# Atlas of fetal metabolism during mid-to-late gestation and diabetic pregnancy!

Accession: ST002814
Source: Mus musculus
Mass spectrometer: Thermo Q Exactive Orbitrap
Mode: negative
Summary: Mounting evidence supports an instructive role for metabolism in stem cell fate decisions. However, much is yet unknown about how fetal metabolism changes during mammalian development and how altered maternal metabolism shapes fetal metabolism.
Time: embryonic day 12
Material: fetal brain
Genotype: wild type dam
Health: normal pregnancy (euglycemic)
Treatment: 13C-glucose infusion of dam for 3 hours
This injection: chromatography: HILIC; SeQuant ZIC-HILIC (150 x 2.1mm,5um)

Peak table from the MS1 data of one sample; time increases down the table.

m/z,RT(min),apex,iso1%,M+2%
222.9098,19.93,2.5e4,-,-
448.7882,19.93,2.1e4,-,-
320.8330,19.93,2.0e4,-,-
338.8439,19.93,1.5e4,-,-
364.8471,19.93,1.4e4,-,-
426.7938,19.93,1.3e4,-,-
192.9146,19.93,1.3e4,-,-
328.8484,19.93,1.3e4,-,-
343.9577,19.93,1.2e4,-,-
326.8503,20.00,7.6e4,-,-
366.8427,20.00,2.8e4,-,-
282.9022,20.00,2.3e4,-,-
184.8948,20.00,2.2e4,-,-
250.9179,20.00,1.9e4,-,-
386.8253,20.00,1.5e4,-,-
458.7989,20.00,1.3e4,-,-
292.8743,20.00,1.3e4,-,-
222.9226,20.00,1.3e4,-,-
183.0296,20.06,7.3e4,-,-
270.8923,20.06,5.4e4,-,-
370.8513,20.06,3.0e4,-,-
94.9689,20.06,2.1e4,-,-
352.8397,20.06,1.5e4,-,-
287.9918,20.06,1.4e4,-,-
432.8143,20.06,1.4e4,-,-
240.8889,20.06,1.2e4,-,-
244.9049,20.11,1.2e5,-,-
238.8881,20.11,5.0e4,-,-
344.8505,20.11,2.5e4,-,-
392.8330,20.11,2.3e4,-,-
327.9839,20.11,1.8e4,-,-
304.8596,20.11,1.8e4,-,-
206.9101,20.11,1.7e4,-,-
174.9168,20.11,1.4e4,-,-
322.8700,20.11,1.4e4,-,-
310.8841,20.11,1.2e4,-,-
330.8586,20.17,2.2e4,-,-
350.8689,20.17,2.1e4,-,-
184.9346,20.17,1.9e4,-,-
416.8400,20.17,1.3e4,-,-
182.9357,20.23,1.0e5,-,-
310.8766,20.23,5.8e4,-,-
288.8943,20.23,3.0e4,-,-
266.9284,20.41,2.3e4,-,-
160.9634,20.41,2.2e4,-,-
140.9766,20.47,8.9e4,-,-
200.9562,20.47,5.5e4,-,-
224.9145,20.47,1.5e4,-,-
300.9158,20.47,1.3e4,-,-
260.9228,20.52,1.4e4,-,-
171.9588,20.52,1.3e4,-,-
182.9378,20.58,5.5e4,-,-
182.9979,20.58,2.1e4,-,-
158.9426,20.70,2.1e4,-,-
182.9426,20.70,1.7e4,-,-
256.9151,20.70,1.4e4,-,-
183.0280,20.82,7.8e4,-,-
178.9743,20.82,2.9e4,-,-
185.0261,20.82,2.6e4,-,-
182.9954,20.82,2.0e4,-,-
118.9500,20.87,1.5e4,-,-
245.9767,20.87,1.4e4,-,-
123.9449,20.87,1.3e4,-,-
336.8668,20.93,3.2e4,-,-
276.9005,20.93,2.1e4,-,-
255.9177,20.93,1.8e4,-,-
254.9182,20.99,1.7e5,-,-
133.0168,20.99,1.4e4,-,-
134.9840,21.05,6.0e4,-,-
182.9464,21.05,2.1e4,-,-
182.8967,21.16,8.4e4,-,-
354.8774,21.16,6.3e4,-,-
312.9093,21.16,1.4e4,-,-
122.9661,21.22,2.2e5,-,-
182.9871,21.22,6.2e4,-,-
394.8586,21.22,1.5e4,-,-
320.8899,21.22,1.3e4,-,-
314.8850,21.28,9.3e4,-,-
376.8593,21.28,3.3e4,-,-
292.9154,21.34,2.0e4,-,-
410.8342,21.34,1.4e4,-,-
352.8934,21.34,1.3e4,-,-
173.9688,21.40,1.4e4,-,-
183.0295,21.46,9.4e4,-,-
294.9106,21.46,4.1e4,-,-
251.9463,21.46,2.9e4,-,-
328.8868,21.46,1.3e4,-,-
166.1097,21.46,1.2e4,-,-
182.8977,21.52,9.6e4,-,-
182.9877,21.52,7.9e4,-,-
94.9690,21.52,2.0e4,-,-
182.9355,21.57,9.6e4,-,-
184.9321,21.57,3.2e4,-,-
388.8524,21.57,1.6e4,-,-
370.8919,21.57,1.4e4,-,-
348.8601,21.57,1.4e4,-,-
172.9753,21.57,1.3e4,-,-
112.9345,21.57,1.2e4,-,-
194.9511,21.63,1.2e5,-,-
184.9894,21.63,2.4e4,-,-
